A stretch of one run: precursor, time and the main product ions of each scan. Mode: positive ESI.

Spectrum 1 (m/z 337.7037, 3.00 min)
strong (>30%): 329.1864 329.6881
medium (5-30%): 133.0850 166.0887 177.1114 188.1011 210.1153 232.1291 254.1389 276.1526 318.1953 318.6966 326.7065 330.1890
weak (<5%): 285.1581 319.1976 330.6900

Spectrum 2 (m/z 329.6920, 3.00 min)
strong (>30%): 133.0853 144.0760 149.0587 166.0881 177.1111 188.1012 210.1143 318.6988 319.1967
medium (5-30%): 155.0998 217.1008 222.1403 232.1294 237.0884 243.1501 254.1397 286.2821 303.1425 304.2891 307.1687 311.1259 315.1153

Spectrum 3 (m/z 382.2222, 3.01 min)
strong (>30%): 371.1963 371.6988
medium (5-30%): 99.0414 133.0850 177.1097 219.1219 230.1141 252.1254 274.1396 285.1566 349.1862 350.1847 372.1995 372.6974 375.1963 379.1782 379.6820 379.7112 380.2028
weak (<5%): 265.1624 296.1487 380.6823

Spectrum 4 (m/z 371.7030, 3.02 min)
strong (>30%): 230.1129 360.2061 360.7072 361.2082
medium (5-30%): 99.0440 133.0859 155.0674 166.0900 177.1108 208.0985 217.1051 252.1243 261.1293 274.1378 285.1619 287.1462 296.1534 303.1411 305.1550 331.1691 349.1825 369.2189

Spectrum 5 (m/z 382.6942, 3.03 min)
strong (>30%): 371.1968 371.6984 372.1987 382.6900
medium (5-30%): 133.0848 177.1105 208.0993 219.1194 241.1347 252.1267 263.1450 274.1368 296.1455 305.1550 349.1816 349.6838 372.6972 373.2030 379.6852 380.1852 380.2092 381.1787

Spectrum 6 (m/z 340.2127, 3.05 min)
strong (>30%): 133.0854 155.0976 177.1114 199.1242 221.1378 340.2076
medium (5-30%): 102.0672 124.0801 134.0884 146.0934 163.0745 168.1031 175.0934 200.1254 219.1236 239.1512 243.1494 265.1624 283.1728 287.1714 318.1940 338.1956

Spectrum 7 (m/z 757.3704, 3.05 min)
strong (>30%): 757.3597
medium (5-30%): 148.0835 151.0743 151.1110 179.0706 191.0698 194.1463 291.0912 293.0415 312.0837 318.0299 325.1892 363.1238 375.1058 376.1192 386.9029 394.1991 407.1926 421.6655 534.6488 642.8898 677.8275

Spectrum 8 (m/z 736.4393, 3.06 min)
strong (>30%): 719.4052 736.4323
medium (5-30%): 720.4077
weak (<5%): 99.0443 133.0856 177.1109 221.1364 287.1484 721.4133

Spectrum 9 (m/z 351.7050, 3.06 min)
strong (>30%): 133.0847 166.0885 188.1017 210.1153 232.1277 254.1438 340.7098 341.2114
medium (5-30%): 124.0791 134.0900 144.0758 177.1113 178.1146 195.1199 199.1239 221.1362 276.1536 283.1756 329.1867 340.2073 349.2215 349.7219

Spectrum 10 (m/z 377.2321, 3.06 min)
strong (>30%): 171.1010 189.1120 360.2043 371.1940
medium (5-30%): 97.0996 98.1055 107.0840 125.0957 133.0855 143.1060 172.1023 173.1111 191.1145 248.1364 252.1235 285.1566 360.7101 368.7238 369.2234 369.7216 371.6944 372.2056

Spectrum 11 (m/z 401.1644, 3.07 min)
strong (>30%): 211.0929
medium (5-30%): 122.0649 133.0832 167.0678 173.0690 203.0839 212.0935 213.1011 260.0823 272.1492 327.2030 383.1638 393.2107 399.1844
weak (<5%): 121.0641 210.0472 217.1104 219.1285 252.1301 351.1203 382.2168 382.7339

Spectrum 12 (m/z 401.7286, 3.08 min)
strong (>30%): 393.2102 393.7115
medium (5-30%): 133.0847 211.0923 212.0954 219.1234 252.1246 331.1695 347.1681 382.2174 382.7235 383.2162 390.7327 391.1898 391.2324 391.7339 394.2114 399.2444 399.7472 401.7227
weak (<5%): 111.0414 303.1362

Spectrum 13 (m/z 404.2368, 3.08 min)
strong (>30%): 393.2095 393.7128
medium (5-30%): 133.0847 177.1109 197.1062 208.0984 219.1212 230.1125 241.1351 252.1244 263.1472 274.1371 303.1387 305.1553 347.1704 349.1779 375.2003 394.2119 394.7180 401.1946 401.7231 402.2213

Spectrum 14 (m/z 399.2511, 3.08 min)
strong (>30%): 382.2183 390.7324 391.2326 393.2095 393.7113
medium (5-30%): 133.0857 177.1105 211.0920 252.1216 274.1419 307.1732 382.7194 383.2261 391.1936 391.7335 394.2121
weak (<5%): 233.0709 285.1628 340.1757 349.1832 371.1977

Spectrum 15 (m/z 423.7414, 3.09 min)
strong (>30%): 404.2302 412.7425 415.2231 415.7222
medium (5-30%): 105.0687 111.0408 133.0852 167.0684 177.1119 248.1080 274.1311 285.1620 303.1375 331.1737 404.7286 405.1878 405.2404 413.2443 413.7493 416.2263 421.2553 421.7599

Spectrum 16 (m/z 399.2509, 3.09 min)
strong (>30%): 382.2190 390.7324 393.2102
medium (5-30%): 133.0851 382.7207 391.2336 391.7344 393.7110 394.2115
weak (<5%): 296.1525 383.2226

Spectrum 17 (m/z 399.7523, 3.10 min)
strong (>30%): 382.2183 390.7322 393.2102 393.7114
medium (5-30%): 133.0848 252.1242 382.7205 383.2201 391.2322 391.7337 394.2113
weak (<5%): 99.0435 177.1114 274.1389 349.1822 391.1927

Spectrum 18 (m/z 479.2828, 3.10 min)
strong (>30%): 479.2761
medium (5-30%): 105.0258 107.0495 133.0828 195.1184 243.1172 272.1536 281.1517 287.1549 294.1643 317.1716 318.1730 338.1839 360.2019 369.2147 382.2143 437.2388 457.2601 468.2501 468.7588
weak (<5%): 135.1014 227.0829

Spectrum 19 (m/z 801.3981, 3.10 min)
strong (>30%): 801.3862
medium (5-30%): 126.0450 161.1030 180.0804 508.2867 798.3954
weak (<5%): 116.0657 200.0692 255.0155 264.9689 271.1895 343.1091 351.1015 399.1567 478.3029 496.3140 498.2514 505.7305 510.1665 546.1848 671.2079 681.6931

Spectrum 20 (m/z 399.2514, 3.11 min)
strong (>30%): 382.2179 390.7319 393.2094 393.7119
medium (5-30%): 133.0851 177.1114 305.1560 382.7208 383.2212 391.2326 391.7325 394.2144 399.2462
weak (<5%): 230.1130 252.1252 263.1475 274.1385 296.1531 318.1669 349.1821

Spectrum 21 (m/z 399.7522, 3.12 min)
strong (>30%): 382.2184 390.7318 393.2094 393.7105
medium (5-30%): 133.0852 241.1337 252.1224 274.1390 285.1598 296.1535 349.1808 382.7203 383.2198 391.2332 391.7332 394.2149
weak (<5%): 155.0704 177.1105 360.2060

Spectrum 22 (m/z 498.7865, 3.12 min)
strong (>30%): 479.2753 479.7778 487.7883 490.2669 490.7652 498.7832
medium (5-30%): 91.0482 133.0866 137.0587 155.0629 187.1090 243.1214 317.1762 318.1789 437.2361 457.2582 480.2801 488.2920 491.2694 492.2675 496.3017 497.1547

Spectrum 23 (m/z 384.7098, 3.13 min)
strong (>30%): 373.2118 373.7137 374.2149 382.2210 384.7049
medium (5-30%): 133.0849 144.0755 166.0887 177.1120 188.1044 210.1138 219.1198 232.1279 233.1276 254.1406 263.1456 276.1584 374.7171 381.7202 382.7236
weak (<5%): 221.1418 278.1020

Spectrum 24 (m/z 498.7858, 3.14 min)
strong (>30%): 479.2793 479.7838 487.7914 490.2691 490.7674 498.7785
medium (5-30%): 107.0495 133.0866 137.0596 261.1274 281.1500 285.1787 305.1552 317.1751 337.1065 338.1886 393.2102 401.1891 437.2328 488.2908 491.2782 496.3059

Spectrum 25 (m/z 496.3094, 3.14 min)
strong (>30%): 479.2763 487.7907 488.2923 490.2679
medium (5-30%): 107.0471 283.1725 305.1544 317.1742 337.0949 337.1197 349.1780 393.2050 426.2411 427.7336 437.2323 468.2534 477.2283 479.2144 479.7769 488.7963 490.7679 491.2704

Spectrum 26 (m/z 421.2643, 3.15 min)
strong (>30%): 404.2325 412.7458 413.2466 415.2226
medium (5-30%): 133.0857 296.1527 404.7336 405.2326 413.7477 415.7244 416.2254 421.2584

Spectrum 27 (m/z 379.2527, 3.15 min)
strong (>30%): 362.2220 362.7206 370.7330 373.2112
medium (5-30%): 133.0856 177.1106 188.1039 199.1249 243.1498 265.1586 285.1635 309.1860 363.2273 371.2364 371.7367 373.7124 374.2129
weak (<5%): 232.1268 276.1502 371.2000

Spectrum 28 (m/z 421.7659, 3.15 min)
strong (>30%): 404.2318 412.7455 413.2466 415.2231 415.7244
medium (5-30%): 133.0851 391.1908 404.7339 405.2350 413.7479 416.2266
weak (<5%): 177.1123 252.1245 296.1521

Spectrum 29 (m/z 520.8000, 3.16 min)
strong (>30%): 501.2899 509.8047 512.2804 512.7838
medium (5-30%): 111.0433 133.0846 217.1009 243.1205 261.1283 375.1971 393.2071 423.2090 437.2374 498.2485 501.7906 502.2886 510.3048 510.8011 511.3111 513.2825 518.3172 518.8148

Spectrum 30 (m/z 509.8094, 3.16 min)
strong (>30%): 501.2898 501.7890 509.8024
medium (5-30%): 133.0843 137.0576 177.1115 199.0938 243.1220 261.1318 305.1531 331.1677 349.1815 393.7072 437.2224 457.2713 473.4803 490.2654 502.2916 502.7900
weak (<5%): 415.7263 472.6716 490.7704

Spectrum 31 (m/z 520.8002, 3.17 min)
strong (>30%): 501.2860 509.8035 512.2816 512.7820 518.3198
medium (5-30%): 111.0433 133.0842 195.1185 305.1558 331.1748 338.6886 350.1831 393.2072 437.2313 481.2566 498.7530 501.7871 502.2964 510.3027 510.8069 513.2831 518.8173

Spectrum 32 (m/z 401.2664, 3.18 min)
strong (>30%): 133.0852 384.2340 392.7470 393.2489 395.2254
medium (5-30%): 177.1107 210.1164 219.1212 221.1376 232.1288 241.1351 263.1483 276.1554 285.1608 307.1706 382.2183 384.7361 390.7315 393.2126 393.7472 395.7274 401.2607

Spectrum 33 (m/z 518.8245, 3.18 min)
strong (>30%): 501.2880 509.8029 512.2812 512.7817
medium (5-30%): 95.0466 113.0610 133.0850 137.0603 217.1026 287.1444 349.1790 393.2132 437.2286 498.2462 498.7482 501.7900 502.2994 510.3040 510.8058 511.3068 513.2861 516.8116

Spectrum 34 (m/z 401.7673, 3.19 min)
strong (>30%): 384.2335 392.7471 395.2253 395.7269
medium (5-30%): 133.0844 177.1114 188.1012 210.1154 232.1279 254.1422 384.7350 385.2365 393.2482 393.7490 396.2286

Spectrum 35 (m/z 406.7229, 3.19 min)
strong (>30%): 395.2248 395.7270 396.2284 404.2368 406.7187
medium (5-30%): 133.0840 144.0750 166.0886 177.1116 188.1012 210.1155 221.1367 232.1284 241.1368 254.1417 261.1309 263.1480 276.1509 307.1750 396.7270 403.7361 404.7340

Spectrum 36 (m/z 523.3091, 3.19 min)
strong (>30%): 523.3027
medium (5-30%): 111.0426 133.0834 177.1111 479.2825 512.2796 512.7797 513.2892 520.2642 520.7913 521.2932 521.7949
weak (<5%): 195.1199 217.1062 239.1487 331.1734 375.1956 393.2062 404.2325 448.2581 479.7785 501.2864

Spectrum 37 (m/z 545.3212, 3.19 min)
strong (>30%): 534.2950 534.7947 542.8049 543.3038
medium (5-30%): 133.0843 199.0943 217.1074 250.1402 261.1320 272.1579 305.1570 349.1829 371.2263 393.2076 415.2343 481.2554 520.2604 535.2976 535.7947 542.2758 543.5549 543.8097

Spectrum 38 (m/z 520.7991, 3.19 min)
strong (>30%): 133.0843 512.2818 512.7788 518.3192
medium (5-30%): 111.0429 177.1108 195.1197 239.1475 272.1505 283.1768 331.1722 338.1952 349.1785 371.2236 382.2175 426.2448 501.2845 501.7889 509.8035 510.3049 513.2870 514.2924

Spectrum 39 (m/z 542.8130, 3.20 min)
strong (>30%): 523.3009 531.8167 532.3190 534.2943 534.7938 542.8050
medium (5-30%): 95.0447 133.0849 177.1110 217.1053 261.1301 305.1537 349.1832 393.2077 459.2213 520.2626 523.8009 524.3022 532.8210 535.2952 540.3292 540.8317

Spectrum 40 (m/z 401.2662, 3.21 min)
strong (>30%): 384.2348 392.7468 393.2482 395.2253
medium (5-30%): 102.0651 133.0843 177.1087 188.1011 199.1239 210.1114 221.1377 232.1290 241.1366 254.1455 382.2225 384.7366 385.2371 393.2085 393.7509 395.7264 396.2270 401.2621

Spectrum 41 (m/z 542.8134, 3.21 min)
strong (>30%): 531.8198 532.3171 534.2935 534.7942 540.3284 542.8061
medium (5-30%): 131.0672 133.0853 177.1105 217.1044 243.1208 287.1492 349.1840 393.2046 437.2376 481.2631 520.2627 523.2996 523.8059 532.8170 535.2944 540.8318

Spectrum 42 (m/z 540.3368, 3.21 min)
strong (>30%): 531.8154 532.3145 534.2921 534.7980
medium (5-30%): 111.0445 133.0834 155.0681 177.1058 181.0461 239.1455 305.1530 349.1806 393.2083 394.2152 437.2338 523.3033 523.8051 524.3028 532.8177 535.2965
weak (<5%): 99.0419 185.0789

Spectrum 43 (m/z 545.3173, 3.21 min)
strong (>30%): 534.2939 534.7975 542.2785 542.8055 543.3084
medium (5-30%): 133.0852 177.1138 181.0482 217.1039 239.1486 261.1288 305.1577 337.1057 349.1821 350.1805 393.2072 437.2373 481.2567 520.2522 535.2971 535.7994 543.8077

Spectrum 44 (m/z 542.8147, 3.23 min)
strong (>30%): 181.0484 523.3032 531.8172 532.3186 534.2950 534.7954 540.3292
medium (5-30%): 133.0842 177.1096 243.1195 325.0866 337.1054 343.1012 349.1883 393.2086 437.2349 481.2638 523.8005 527.1750 532.8190 535.2932 540.8290

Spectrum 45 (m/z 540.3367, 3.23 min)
strong (>30%): 181.0492 523.2997 531.8172 532.3187 534.2941 534.7940
medium (5-30%): 111.0452 133.0842 185.0796 199.0919 217.1030 261.1300 343.0987 349.1831 393.2086 437.2351 481.2624 523.8074 527.1791 532.8134 533.3277 535.2931

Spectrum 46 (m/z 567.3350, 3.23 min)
strong (>30%): 556.3069 556.8091 564.2896 564.8185 565.3200
medium (5-30%): 133.0854 155.0675 177.1130 195.1221 239.1439 243.1223 287.1510 305.1564 349.1808 375.2027 393.2040 433.2042 542.2692 542.7753 557.3123 557.8152 565.8245

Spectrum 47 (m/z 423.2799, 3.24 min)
strong (>30%): 414.7614 415.2622 417.2387 417.7405 423.2745
medium (5-30%): 133.0849 177.1116 221.1383 406.2474 406.7497 415.7633 418.2420
weak (<5%): 232.1289 243.1508 254.1412 276.1540

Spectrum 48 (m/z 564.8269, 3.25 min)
strong (>30%): 553.8296 556.3080 556.8113 562.3428 564.8187
medium (5-30%): 133.0855 177.1112 217.1030 239.1506 243.1213 261.1292 305.1569 349.1821 393.2090 437.2351 545.3174 545.8143 546.3143 554.3327 554.8268 557.3108 562.8431

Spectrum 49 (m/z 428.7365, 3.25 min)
strong (>30%): 417.2374 417.7402 418.2409 425.7521 428.7309
medium (5-30%): 133.0849 177.1089 188.1019 210.1162 232.1301 241.1371 254.1414 276.1596 298.1704 415.2496 418.7410 426.2509 426.7483 427.0903
weak (<5%): 144.0731 263.1469 425.8730

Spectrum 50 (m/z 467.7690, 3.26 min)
strong (>30%): 456.7720 457.2719 459.2498 467.7627
medium (5-30%): 133.0851 448.2587 448.7590 457.7753 459.7513 460.2528 465.2839 465.7857
weak (<5%): 177.1115 318.1631 391.1908

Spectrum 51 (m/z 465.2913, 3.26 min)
strong (>30%): 456.7714 457.2733 459.2490 465.2848
medium (5-30%): 133.0847 437.2337 448.2575 448.7591 457.7749 459.7499 460.2533
weak (<5%): 111.0429 435.2202

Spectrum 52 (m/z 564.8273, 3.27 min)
strong (>30%): 553.8298 554.3308 556.3072 556.8083 562.3417 562.8456
medium (5-30%): 133.0846 155.0673 177.1104 221.1391 243.1188 261.1274 287.1479 305.1559 349.1790 393.2080 437.2333 481.2636 545.3156 545.8163 554.8274 557.3096

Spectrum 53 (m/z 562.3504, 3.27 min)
strong (>30%): 553.8295 554.3323 556.3068 556.8089 562.3425
medium (5-30%): 133.0853 239.1531 243.1173 261.1274 283.1725 305.1538 349.1805 393.2066 394.2109 437.2365 438.2379 481.2629 482.2678 545.3125 545.8209 554.8322 557.3121

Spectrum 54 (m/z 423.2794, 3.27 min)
strong (>30%): 133.0853 406.2478 406.7456 414.7623 415.2240 415.2639 417.2393 417.7417
medium (5-30%): 177.1092 199.1210 241.1351 261.1284 276.1531 349.1880 373.2198 407.2502 407.7563 412.7471 414.2315 415.7628 421.1459 423.2751

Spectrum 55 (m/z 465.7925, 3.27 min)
strong (>30%): 456.7717 457.2732 459.2490 459.7504
medium (5-30%): 133.0851 448.2564 448.7574 449.2590 457.7738 460.2520
weak (<5%): 177.1109 435.2206 437.2357 458.2771

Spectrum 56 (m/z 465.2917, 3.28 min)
strong (>30%): 456.7718 457.2736 459.2489
medium (5-30%): 99.0434 133.0856 177.1117 274.1368 347.1597 393.2088 419.2217 435.2148 448.2584 448.7599 457.7767 459.7488 460.2542
weak (<5%): 285.1612 391.1940 437.2363 449.2582

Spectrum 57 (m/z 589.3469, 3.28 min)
strong (>30%): 578.3197 578.8221 586.8322 587.3337
medium (5-30%): 133.0843 177.1090 217.1037 243.1233 261.1275 305.1567 349.1830 393.2086 437.2346 481.2576 564.2799 579.3226 586.3016 587.8351
weak (<5%): 221.1346

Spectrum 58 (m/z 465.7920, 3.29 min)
strong (>30%): 448.2586 456.7719 457.2707 459.2494 459.7508
medium (5-30%): 99.0446 111.0409 122.0680 129.0533 133.0846 144.0761 177.1119 318.1613 347.1687 391.1891 393.2087 437.2294 448.7598 457.7727 460.2548 463.2497 465.7853

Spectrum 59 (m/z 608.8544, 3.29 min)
strong (>30%): 597.8530 600.3352 600.8344 606.3694 606.8724 608.8469
medium (5-30%): 133.0846 155.0676 177.1121 195.1221 287.1522 305.1552 349.1829 375.1930 393.2081 437.2366 481.2643 525.2847 589.3398 598.3604 598.8561 601.3371

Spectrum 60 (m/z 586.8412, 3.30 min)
strong (>30%): 575.8424 576.3448 578.3214 578.8221 584.3557 584.8570
medium (5-30%): 133.0849 177.1099 217.1019 243.1197 261.1306 305.1560 349.1827 393.2081 437.2339 481.2615 567.3284 567.8312 576.8450 577.3435 579.3231 579.8254

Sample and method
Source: Homo sapiens
MS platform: maXis
This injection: material: skin swab
Title: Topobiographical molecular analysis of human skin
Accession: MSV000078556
